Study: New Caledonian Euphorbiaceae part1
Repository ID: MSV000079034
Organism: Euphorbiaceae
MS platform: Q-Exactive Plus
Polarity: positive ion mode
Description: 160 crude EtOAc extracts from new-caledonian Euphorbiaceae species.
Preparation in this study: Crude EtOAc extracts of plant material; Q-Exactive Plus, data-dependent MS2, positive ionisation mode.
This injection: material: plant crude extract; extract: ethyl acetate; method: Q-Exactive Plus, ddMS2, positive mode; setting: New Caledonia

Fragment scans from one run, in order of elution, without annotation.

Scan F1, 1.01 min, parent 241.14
84.0812,25
84.9602,12
162.9735,7
178.1338,8
180.1133,23
194.1288,55
195.1323,11
222.1237,100
223.1270,25
241.1377,44

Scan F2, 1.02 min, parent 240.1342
84.0812,8
178.1339,4
180.1132,21
194.1288,18
222.1237,100
223.1270,12
240.1342,60

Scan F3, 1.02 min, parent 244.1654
126.1027,5
143.0815,7
144.1131,6
152.0818,5
170.0924,33
183.1128,18
194.1289,4
212.1394,8
226.1549,8
244.1655,100

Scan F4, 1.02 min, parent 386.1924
182.0924,17
196.1081,5
250.1186,12
280.1292,10
292.1292,13
310.1397,23
328.1507,5
340.1871,6
368.1817,13
386.1923,100

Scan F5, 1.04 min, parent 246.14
58.0650,5
114.0915,5
126.1027,25
167.9537,7
184.1167,4
185.9644,13
200.1393,100
201.1429,9
210.1239,7
228.1344,19

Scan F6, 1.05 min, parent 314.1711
58.0658,22
84.0813,16
126.1026,19
158.1284,15
161.1073,17
178.1339,53
179.0814,15
222.1238,100
240.1342,19
314.1709,40

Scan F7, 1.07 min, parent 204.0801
83.0483,7
84.0812,9
97.0638,13
109.0763,3
110.0715,4
124.0870,2
125.0949,13
126.1029,6
162.0331,5
204.0801,100

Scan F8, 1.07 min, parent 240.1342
84.0812,18
109.0763,1
176.1181,5
178.1334,2
194.1288,13
195.1326,1
222.1236,22
223.1268,2
240.1341,100

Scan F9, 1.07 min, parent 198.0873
71.0246,5
84.0813,8
85.0653,23
109.0763,8
114.0300,100
152.0818,15
154.0974,5
166.0974,7
180.0767,50
198.0874,49

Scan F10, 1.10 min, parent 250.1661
96.0812,10
190.1338,100
191.1373,11
207.1603,23
208.1444,11
250.1661,52

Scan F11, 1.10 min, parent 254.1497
84.0813,9
178.0975,100
178.1331,13
179.1007,9
196.1081,23
206.1289,55
207.1328,6
222.1238,15
236.1393,7
254.1500,26

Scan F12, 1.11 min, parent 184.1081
84.0813,71
110.0603,6
110.0715,5
123.0920,4
135.0553,8
142.0863,6
152.0818,100
153.0857,6
184.1081,89
